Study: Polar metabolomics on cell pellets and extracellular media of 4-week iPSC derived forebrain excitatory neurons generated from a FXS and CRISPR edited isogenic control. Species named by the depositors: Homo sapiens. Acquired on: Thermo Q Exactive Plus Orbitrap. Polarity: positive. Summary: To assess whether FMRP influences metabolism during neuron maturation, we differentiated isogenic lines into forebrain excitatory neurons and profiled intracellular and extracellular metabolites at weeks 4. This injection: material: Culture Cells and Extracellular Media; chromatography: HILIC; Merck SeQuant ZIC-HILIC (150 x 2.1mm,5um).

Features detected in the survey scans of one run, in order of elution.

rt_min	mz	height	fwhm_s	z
9.82	137.065	5.2e4	10	-
9.84	81.045	4.9e5	13	-
9.84	242.907	1.5e5	48	-
9.84	94.066	1.3e5	25	-
9.84	123.069	1.2e5	23	-
9.84	244.033	8.6e4	45	-
9.84	322.965	8.3e4	26	-
9.84	265.139	8.1e4	25	-
9.84	168.102	5.8e4	164	-
9.84	290.269	5.6e4	59	-
9.84	286.958	4.9e4	20	-
9.87	163.098	2.6e5	33	-
9.87	105.045	1.0e5	27	-
9.87	281.939	8.6e4	39	-
9.87	94.046	8.5e4	42	-
9.87	239.932	7.1e4	43	-
9.87	359.916	6.5e4	25	-
9.87	150.077	4.7e4	22	-
9.89	265.125	2.1e5	19	-
9.89	193.108	5.9e4	20	-
9.89	164.070	4.5e4	35	-
9.91	139.098	4.5e5	26	-
9.91	337.172	2.6e5	13	-
9.91	284.889	9.0e4	43	-
9.91	357.934	6.5e4	10	-
9.91	142.142	4.8e4	7	-
9.91	253.023	4.7e4	20	-
9.91	171.077	4.7e4	9	-
9.91	228.123	4.4e4	14	-
9.91	203.184	3.3e4	16	-
9.94	81.045	4.8e5	9	-
9.94	300.984	1.1e5	36	-
9.94	239.106	6.1e4	19	-
9.94	186.149	5.5e4	68	-
9.94	126.037	5.4e4	19	-
9.94	182.024	5.4e4	13	-
9.94	234.149	4.6e4	12	-
9.94	398.265	4.5e4	32	-
9.94	164.093	4.0e4	25	-
9.94	284.331	3.8e4	20	-
